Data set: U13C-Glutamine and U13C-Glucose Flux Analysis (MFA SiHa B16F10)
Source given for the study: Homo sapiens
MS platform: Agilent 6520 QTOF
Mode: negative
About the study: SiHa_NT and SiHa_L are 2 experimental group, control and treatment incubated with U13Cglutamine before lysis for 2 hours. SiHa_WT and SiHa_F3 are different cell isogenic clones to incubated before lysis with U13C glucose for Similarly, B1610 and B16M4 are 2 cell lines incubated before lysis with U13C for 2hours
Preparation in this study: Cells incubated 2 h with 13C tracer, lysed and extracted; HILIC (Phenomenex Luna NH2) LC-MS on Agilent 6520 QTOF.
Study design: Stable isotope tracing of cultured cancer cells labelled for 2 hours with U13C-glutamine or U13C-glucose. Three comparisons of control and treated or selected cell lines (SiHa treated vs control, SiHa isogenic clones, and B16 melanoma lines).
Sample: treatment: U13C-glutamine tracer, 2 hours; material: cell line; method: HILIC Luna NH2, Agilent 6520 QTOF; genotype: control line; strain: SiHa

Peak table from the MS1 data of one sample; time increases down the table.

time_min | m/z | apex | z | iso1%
4.32 | 299.150 | 3.0e3 | - | -
4.32 | 848.545 | 2.5e3 | - | -
4.32 | 151.048 | 1.9e3 | - | -
4.32 | 777.552 | 1.9e3 | - | -
4.34 | 282.035 | 1.4e3 | - | -
4.34 | 200.172 | 1.1e3 | - | -
4.34 | 358.143 | 1.1e3 | - | -
4.37 | 357.154 | 1.8e3 | - | -
4.37 | 87.010 | 1.7e3 | - | -
4.37 | 822.534 | 1.7e3 | 1 | 40
4.37 | 309.168 | 1.5e3 | - | -
4.37 | 624.416 | 1.3e3 | - | -
4.39 | 381.373 | 3.1e3 | 1 | 29
4.39 | 244.137 | 1.7e3 | - | -
4.39 | 286.106 | 1.0e3 | - | -
4.39 | 332.132 | 1.0e3 | - | -
4.40 | 357.149 | 1.8e3 | - | -
4.40 | 327.232 | 1.4e3 | - | -
4.40 | 169.069 | 1.2e3 | - | -
4.40 | 789.535 | 1.2e3 | - | -
4.40 | 424.203 | 1.2e3 | - | -
4.42 | 150.055 | 3.0e3 | - | -
4.42 | 304.050 | 1.3e3 | - | -
4.44 | 899.566 | 2.2e3 | - | -
4.44 | 508.472 | 1.2e3 | - | -
4.44 | 267.161 | 1.1e3 | - | -
4.44 | 765.543 | 1.0e3 | - | -
4.44 | 810.524 | 9.7e2 | - | -
4.45 | 121.037 | 1.0e3 | - | -
4.45 | 352.860 | 9.4e2 | - | -
4.47 | 282.031 | 9.7e2 | - | -
4.49 | 900.569 | 1.2e3 | - | -
4.49 | 303.231 | 1.1e3 | - | -
4.49 | 390.814 | 9.3e2 | - | -
4.50 | 299.146 | 2.2e3 | - | -
4.50 | 568.493 | 1.5e3 | 1 | 48
4.52 | 389.308 | 1.9e3 | - | -
4.52 | 388.815 | 1.7e3 | - | -
4.52 | 256.133 | 1.5e3 | - | -
4.52 | 166.049 | 1.1e3 | - | -
4.52 | 701.582 | 9.6e2 | - | -
4.54 | 146.081 | 9.4e2 | - | -
4.55 | 210.075 | 2.7e3 | - | -
4.55 | 185.154 | 2.4e3 | - | -
4.55 | 272.104 | 2.2e3 | - | -
4.55 | 848.580 | 1.4e3 | - | -
4.55 | 299.255 | 1.3e3 | - | -
4.55 | 343.158 | 1.0e3 | - | -
4.57 | 821.538 | 1.9e3 | - | -
4.57 | 241.083 | 9.6e2 | - | -
4.59 | 290.041 | 1.6e3 | - | -
4.59 | 275.105 | 1.2e3 | - | -
4.59 | 295.139 | 1.1e3 | - | -
4.59 | 184.060 | 1.1e3 | - | -
4.59 | 388.181 | 1.0e3 | - | -
4.60 | 289.058 | 1.5e3 | - | -
4.60 | 214.050 | 1.4e3 | - | -
4.60 | 205.159 | 1.3e3 | - | -
4.62 | 444.405 | 1.3e3 | - | -
4.62 | 295.133 | 1.2e3 | - | -
4.62 | 334.138 | 1.2e3 | - | -
4.62 | 701.592 | 1.1e3 | 1 | 53
4.62 | 243.075 | 9.4e2 | - | -
4.64 | 466.175 | 2.1e3 | - | -
4.64 | 138.020 | 1.5e3 | - | -
4.64 | 852.568 | 1.0e3 | 1 | 55
4.65 | 390.812 | 1.2e3 | - | -
4.65 | 897.617 | 1.2e3 | - | -
4.67 | 320.131 | 9.4e2 | - | -
4.69 | 256.130 | 1.8e3 | - | -
4.69 | 332.124 | 1.4e3 | - | -
4.69 | 254.125 | 1.2e3 | - | -
4.69 | 396.393 | 1.2e3 | - | -
4.70 | 269.213 | 1.9e3 | - | -
4.70 | 156.064 | 1.9e3 | - | -
4.70 | 225.078 | 9.5e2 | - | -
4.72 | 875.570 | 1.1e3 | - | -
4.74 | 821.552 | 1.3e3 | - | -
4.74 | 273.103 | 1.1e3 | - | -
4.75 | 314.102 | 9.4e2 | - | -
4.77 | 848.616 | 2.7e3 | - | -
4.77 | 253.216 | 2.1e3 | - | -
4.77 | 789.529 | 1.5e3 | - | -
4.77 | 115.076 | 1.2e3 | - | -
4.77 | 436.165 | 1.1e3 | - | -
4.77 | 601.233 | 1.0e3 | - | -
4.79 | 329.146 | 1.3e3 | - | -
4.79 | 354.853 | 1.0e3 | - | -
4.79 | 291.101 | 9.7e2 | - | -
4.79 | 899.591 | 9.6e2 | - | -
4.82 | 386.818 | 1.7e3 | - | -
4.82 | 210.073 | 1.7e3 | - | -
4.82 | 334.137 | 9.6e2 | - | -
4.84 | 234.044 | 1.5e3 | - | -
4.84 | 258.077 | 1.1e3 | - | -
4.85 | 897.629 | 2.0e3 | 1 | 54
4.85 | 347.145 | 1.0e3 | - | -
4.87 | 594.509 | 1.8e3 | 1 | 34
4.89 | 120.037 | 1.3e3 | - | -
4.89 | 199.131 | 1.2e3 | - | -
4.89 | 283.116 | 1.1e3 | - | -
4.89 | 223.026 | 9.3e2 | - | -
4.90 | 272.102 | 1.9e3 | - | -
4.90 | 234.041 | 1.5e3 | - | -
4.90 | 875.587 | 1.3e3 | - | -
4.90 | 150.052 | 1.1e3 | - | -
4.90 | 896.622 | 1.1e3 | - | -
4.92 | 875.605 | 1.3e3 | - | -
4.94 | 93.035 | 2.3e3 | - | -
4.94 | 534.488 | 1.3e3 | 1 | 46
4.94 | 869.580 | 1.1e3 | - | -
4.94 | 343.143 | 9.5e2 | - | -
4.95 | 841.577 | 2.3e3 | - | -
4.95 | 600.234 | 2.1e3 | - | -
4.95 | 895.617 | 1.9e3 | - | -
4.97 | 923.644 | 1.5e3 | - | -
4.97 | 333.112 | 1.1e3 | - | -
4.99 | 319.112 | 2.8e3 | - | -
4.99 | 849.560 | 2.2e3 | - | -
4.99 | 352.854 | 1.2e3 | - | -
4.99 | 304.135 | 1.1e3 | - | -
4.99 | 241.075 | 1.0e3 | - | -
4.99 | 216.038 | 1.0e3 | - | -
5.00 | 793.544 | 2.5e3 | - | -
5.00 | 374.175 | 2.1e3 | - | -
5.00 | 329.121 | 1.6e3 | - | -
5.00 | 177.042 | 1.5e3 | - | -
5.00 | 150.047 | 1.2e3 | - | -
5.00 | 275.108 | 1.0e3 | - | -
5.00 | 671.464 | 1.0e3 | - | -
5.00 | 742.539 | 9.6e2 | - | -
5.00 | 734.510 | 9.3e2 | - | -
5.04 | 738.507 | 3.0e3 | - | -
5.04 | 287.105 | 1.4e3 | - | -
5.05 | 344.298 | 1.1e3 | - | -
5.05 | 370.123 | 1.0e3 | - | -
5.05 | 121.032 | 9.6e2 | - | -
5.07 | 479.175 | 1.7e3 | - | -
5.07 | 311.140 | 1.6e3 | - | -
5.07 | 287.101 | 1.5e3 | - | -
5.07 | 794.543 | 9.3e2 | - | -
5.09 | 867.592 | 2.7e3 | - | -
5.09 | 819.562 | 2.2e3 | 1 | 39
5.09 | 921.632 | 1.9e3 | 1 | 52
5.10 | 282.039 | 1.4e3 | - | -
5.10 | 199.133 | 1.2e3 | - | -
5.10 | 291.105 | 1.0e3 | - | -
5.12 | 351.131 | 2.5e3 | - | -
5.12 | 319.109 | 2.2e3 | 1 | 27
5.12 | 374.172 | 1.6e3 | - | -
5.12 | 177.040 | 1.6e3 | - | -
5.12 | 330.116 | 1.3e3 | - | -
5.12 | 369.205 | 1.1e3 | - | -
5.14 | 360.118 | 2.0e3 | - | -
5.14 | 150.043 | 1.9e3 | - | -
5.14 | 739.510 | 1.7e3 | - | -
5.14 | 914.583 | 1.6e3 | - | -
5.14 | 716.519 | 1.4e3 | - | -
5.15 | 422.178 | 2.5e3 | - | -
5.15 | 335.107 | 1.5e3 | - | -
5.15 | 960.643 | 1.1e3 | - | -
5.15 | 401.126 | 1.0e3 | - | -
5.17 | 843.570 | 1.4e3 | - | -
5.17 | 875.577 | 1.2e3 | - | -
5.17 | 740.525 | 1.1e3 | - | -
5.17 | 222.025 | 9.5e2 | - | -
5.19 | 688.491 | 2.9e3 | 1 | 43
5.19 | 407.156 | 2.5e3 | - | -
5.19 | 901.581 | 1.9e3 | - | -
5.19 | 152.041 | 1.3e3 | - | -
5.19 | 159.103 | 1.3e3 | - | -
5.19 | 286.097 | 1.1e3 | - | -
5.19 | 283.113 | 1.1e3 | - | -
5.19 | 671.464 | 9.7e2 | 1 | 56
5.19 | 173.080 | 9.6e2 | - | -
5.20 | 338.038 | 1.1e3 | - | -
5.20 | 143.038 | 9.9e2 | - | -
5.22 | 415.153 | 1.3e3 | - | -
5.24 | 385.156 | 1.6e3 | - | -
5.24 | 382.093 | 1.3e3 | - | -
5.24 | 850.577 | 1.1e3 | - | -
5.25 | 390.148 | 2.7e3 | 1 | 37
5.25 | 399.116 | 1.9e3 | - | -
5.25 | 142.065 | 1.2e3 | - | -
5.27 | 168.060 | 1.5e3 | - | -
5.27 | 388.168 | 1.4e3 | - | -
5.27 | 103.055 | 1.0e3 | - | -
5.27 | 253.117 | 9.5e2 | - | -
5.29 | 246.074 | 2.8e3 | - | -
5.29 | 429.157 | 1.4e3 | - | -
5.29 | 199.167 | 9.7e2 | - | -
5.30 | 143.107 | 3.0e3 | - | -
5.30 | 892.604 | 1.3e3 | 1 | 60
5.30 | 299.073 | 1.2e3 | - | -
5.30 | 334.137 | 1.2e3 | - | -
5.30 | 253.217 | 1.0e3 | - | -
5.30 | 372.113 | 9.6e2 | - | -
5.30 | 146.081 | 9.5e2 | - | -
5.30 | 269.138 | 9.4e2 | - | -
5.32 | 225.066 | 3.2e3 | - | -
5.32 | 376.144 | 3.1e3 | - | -
5.32 | 149.046 | 2.7e3 | - | -
5.32 | 441.132 | 1.7e3 | - | -
5.32 | 286.101 | 1.5e3 | - | -
5.32 | 247.045 | 1.3e3 | - | -
5.32 | 915.596 | 1.1e3 | - | -
5.32 | 223.021 | 9.7e2 | - | -
5.34 | 498.288 | 2.6e3 | - | -
5.34 | 331.266 | 1.7e3 | - | -
5.34 | 241.075 | 1.4e3 | - | -
5.34 | 734.514 | 1.3e3 | - | -
5.35 | 146.028 | 1.7e3 | - | -
5.35 | 415.156 | 1.6e3 | - | -
5.35 | 159.100 | 1.6e3 | - | -
5.35 | 902.582 | 1.2e3 | - | -
5.35 | 294.102 | 1.0e3 | - | -
5.37 | 740.522 | 2.1e3 | - | -
5.37 | 399.113 | 1.8e3 | - | -
5.37 | 332.116 | 1.5e3 | - | -
5.39 | 125.023 | 2.8e3 | - | -
5.39 | 356.135 | 2.1e3 | - | -
5.39 | 127.112 | 9.5e2 | - | -
5.40 | 172.104 | 1.3e3 | - | -
5.40 | 216.039 | 1.0e3 | - | -
5.40 | 201.110 | 9.6e2 | - | -
5.42 | 388.163 | 1.5e3 | - | -
5.42 | 243.172 | 1.2e3 | - | -
5.42 | 398.117 | 1.1e3 | - | -
5.44 | 241.038 | 1.9e3 | - | -
5.45 | 372.107 | 1.2e3 | - | -
5.45 | 205.159 | 1.1e3 | - | -
5.47 | 303.126 | 1.2e3 | - | -
5.47 | 374.174 | 1.2e3 | - | -
5.47 | 173.113 | 9.8e2 | - | -
5.47 | 101.026 | 9.5e2 | - | -
5.50 | 247.050 | 1.0e3 | - | -
5.52 | 272.100 | 1.2e3 | - | -
5.52 | 388.168 | 1.2e3 | - | -
5.52 | 188.035 | 1.1e3 | - | -
5.52 | 162.048 | 1.0e3 | - | -
5.52 | 241.217 | 9.5e2 | - | -
5.54 | 350.091 | 1.9e3 | - | -
5.54 | 243.081 | 1.5e3 | - | -
5.54 | 294.107 | 1.3e3 | - | -
5.54 | 352.856 | 1.0e3 | - | -
5.55 | 256.097 | 2.1e3 | - | -
5.55 | 824.577 | 1.2e3 | - | -
5.60 | 230.045 | 1.1e3 | - | -
5.60 | 388.817 | 1.1e3 | - | -
5.60 | 741.525 | 1.0e3 | - | -
5.60 | 222.019 | 1.0e3 | - | -
5.62 | 843.592 | 2.2e3 | - | -
5.64 | 430.064 | 1.2e3 | - | -
5.64 | 277.157 | 1.0e3 | - | -
5.64 | 663.230 | 9.7e2 | - | -
5.65 | 386.818 | 1.2e3 | - | -
5.65 | 159.097 | 1.1e3 | - | -
5.65 | 461.186 | 1.0e3 | - | -
5.65 | 146.079 | 9.3e2 | - | -
5.67 | 369.124 | 1.6e3 | - | -
5.67 | 850.590 | 1.3e3 | - | -
5.67 | 174.056 | 1.1e3 | - | -
5.69 | 117.018 | 1.1e3 | - | -
5.69 | 332.113 | 1.1e3 | - | -
5.69 | 330.113 | 1.1e3 | - | -
5.69 | 773.536 | 1.1e3 | - | -
5.70 | 150.042 | 1.9e3 | - | -
5.70 | 185.118 | 1.6e3 | - | -
5.70 | 294.105 | 1.1e3 | - | -
5.70 | 780.543 | 9.6e2 | - | -
5.72 | 850.595 | 1.2e3 | 1 | 68
5.74 | 778.560 | 2.0e3 | 1 | 50
5.74 | 319.107 | 1.6e3 | - | -
5.74 | 373.064 | 1.1e3 | - | -
5.75 | 468.153 | 2.2e3 | - | -
5.75 | 672.494 | 1.0e3 | - | -
5.77 | 599.313 | 1.5e3 | - | -
5.80 | 261.058 | 2.4e3 | - | -
5.80 | 805.578 | 2.1e3 | - | -
5.80 | 430.059 | 1.3e3 | - | -
5.80 | 174.957 | 1.2e3 | - | -
5.80 | 867.591 | 1.1e3 | - | -
5.80 | 202.046 | 9.3e2 | - | -
5.82 | 662.229 | 1.8e3 | - | -
5.82 | 243.173 | 9.5e2 | - | -
5.84 | 247.047 | 1.0e3 | - | -
5.85 | 465.170 | 2.9e3 | - | -
5.85 | 599.237 | 2.1e3 | - | -
5.85 | 177.041 | 1.8e3 | - | -
5.89 | 146.082 | 1.1e3 | - | -
5.90 | 319.103 | 1.7e3 | - | -
5.92 | 294.099 | 9.2e2 | - | -
5.94 | 546.129 | 1.5e3 | - | -
5.94 | 286.102 | 1.2e3 | - | -
5.94 | 845.580 | 1.0e3 | - | -
5.94 | 777.569 | 9.6e2 | - | -
5.95 | 241.074 | 1.8e3 | - | -
5.95 | 826.588 | 1.6e3 | 1 | 54
5.95 | 388.811 | 1.1e3 | - | -
5.97 | 145.086 | 1.1e3 | - | -
5.99 | 174.058 | 1.6e3 | - | -
5.99 | 268.102 | 1.3e3 | - | -
5.99 | 253.012 | 1.0e3 | - | -
6.00 | 173.958 | 1.7e3 | - | -
6.00 | 600.231 | 1.2e3 | - | -
6.02 | 807.555 | 9.6e2 | - | -
6.05 | 750.537 | 3.0e3 | 1 | 40
6.05 | 806.562 | 1.7e3 | - | -
6.07 | 832.579 | 1.3e3 | - | -
6.09 | 868.602 | 2.3e3 | - | -
6.10 | 272.101 | 1.1e3 | - | -
6.12 | 212.079 | 1.1e3 | - | -
6.14 | 852.605 | 2.0e3 | 1 | 57
6.15 | 830.589 | 3.1e3 | - | -
6.15 | 220.118 | 1.0e3 | - | -
6.17 | 776.567 | 2.0e3 | - | -
6.17 | 367.107 | 1.3e3 | - | -
6.17 | 887.572 | 1.1e3 | - | -
6.19 | 289.060 | 1.7e3 | - | -
6.19 | 194.940 | 1.1e3 | - | -
6.20 | 831.593 | 1.5e3 | - | -
6.20 | 155.946 | 1.4e3 | - | -
6.20 | 870.595 | 1.2e3 | - | -
6.22 | 125.013 | 1.2e3 | - | -
6.22 | 256.235 | 1.1e3 | - | -
6.22 | 752.532 | 1.0e3 | - | -
6.24 | 599.311 | 1.5e3 | - | -
6.25 | 698.511 | 1.5e3 | - | -
6.25 | 869.607 | 1.3e3 | - | -
6.25 | 802.589 | 1.2e3 | - | -
6.25 | 828.581 | 1.0e3 | - | -
6.29 | 258.919 | 1.1e3 | - | -
6.30 | 171.105 | 2.5e3 | - | -
6.30 | 146.081 | 1.1e3 | - | -
6.32 | 193.055 | 2.3e3 | - | -
6.32 | 286.099 | 1.0e3 | - | -
6.32 | 326.033 | 1.0e3 | - | -
6.32 | 377.087 | 9.7e2 | - | -
6.32 | 261.127 | 9.5e2 | - | -
6.34 | 432.146 | 2.2e3 | - | -
6.34 | 285.045 | 1.3e3 | - | -
6.34 | 129.090 | 1.1e3 | - | -
6.35 | 443.131 | 1.7e3 | - | -
6.37 | 116.962 | 1.4e3 | - | -
6.37 | 274.052 | 1.1e3 | - | -
6.37 | 854.588 | 1.0e3 | - | -
6.39 | 253.014 | 1.2e3 | - | -
6.39 | 233.045 | 1.1e3 | - | -
6.39 | 519.111 | 1.0e3 | - | -
6.39 | 212.077 | 9.9e2 | - | -
6.40 | 367.111 | 9.6e2 | - | -
6.40 | 367.241 | 9.2e2 | - | -
6.42 | 289.060 | 2.2e3 | - | -
6.44 | 247.043 | 2.7e3 | 1 | 19
6.45 | 728.523 | 1.5e3 | 1 | 51
6.45 | 597.304 | 9.8e2 | - | -
6.47 | 173.096 | 1.3e3 | - | -
6.47 | 253.015 | 1.2e3 | - | -
6.47 | 399.115 | 1.1e3 | - | -
6.47 | 328.118 | 1.0e3 | - | -
6.49 | 272.103 | 1.1e3 | - | -
6.50 | 241.073 | 1.4e3 | - | -
6.50 | 294.078 | 9.6e2 | - | -
6.52 | 292.072 | 2.5e3 | - | -
6.52 | 442.132 | 1.9e3 | - | -
6.52 | 125.006 | 1.3e3 | - | -
6.52 | 147.042 | 9.3e2 | - | -
6.59 | 174.956 | 1.7e3 | - | -
6.59 | 292.892 | 1.0e3 | - | -
6.60 | 247.043 | 2.7e3 | - | -
6.62 | 573.204 | 1.1e3 | - | -
6.62 | 635.205 | 1.1e3 | - | -
6.64 | 168.043 | 1.5e3 | - | -
6.64 | 125.001 | 1.3e3 | - | -
6.64 | 433.147 | 9.7e2 | - | -
6.67 | 192.987 | 1.7e3 | - | -
6.67 | 804.574 | 1.2e3 | - | -
6.67 | 294.074 | 1.0e3 | - | -
6.67 | 433.143 | 9.6e2 | - | -
6.69 | 326.033 | 1.3e3 | - | -
6.70 | 171.100 | 2.2e3 | - | -
6.70 | 600.508 | 1.3e3 | 1 | 50
6.70 | 464.171 | 1.0e3 | - | -
6.72 | 430.061 | 3.0e3 | - | -
6.72 | 352.860 | 9.6e2 | - | -
6.72 | 450.095 | 9.2e2 | - | -
6.74 | 736.527 | 1.6e3 | - | -
6.74 | 174.960 | 1.2e3 | - | -
6.75 | 232.923 | 2.0e3 | - | -
6.75 | 319.103 | 1.8e3 | - | -
6.75 | 194.939 | 1.4e3 | - | -
6.75 | 443.130 | 1.4e3 | - | -
6.75 | 156.944 | 1.0e3 | - | -
6.77 | 599.501 | 2.6e3 | - | -
6.77 | 398.118 | 1.4e3 | - | -
6.77 | 302.101 | 1.0e3 | - | -
6.79 | 432.145 | 2.8e3 | - | -
6.79 | 241.071 | 1.2e3 | - | -
6.80 | 795.559 | 2.0e3 | - | -
6.80 | 289.061 | 1.6e3 | - | -
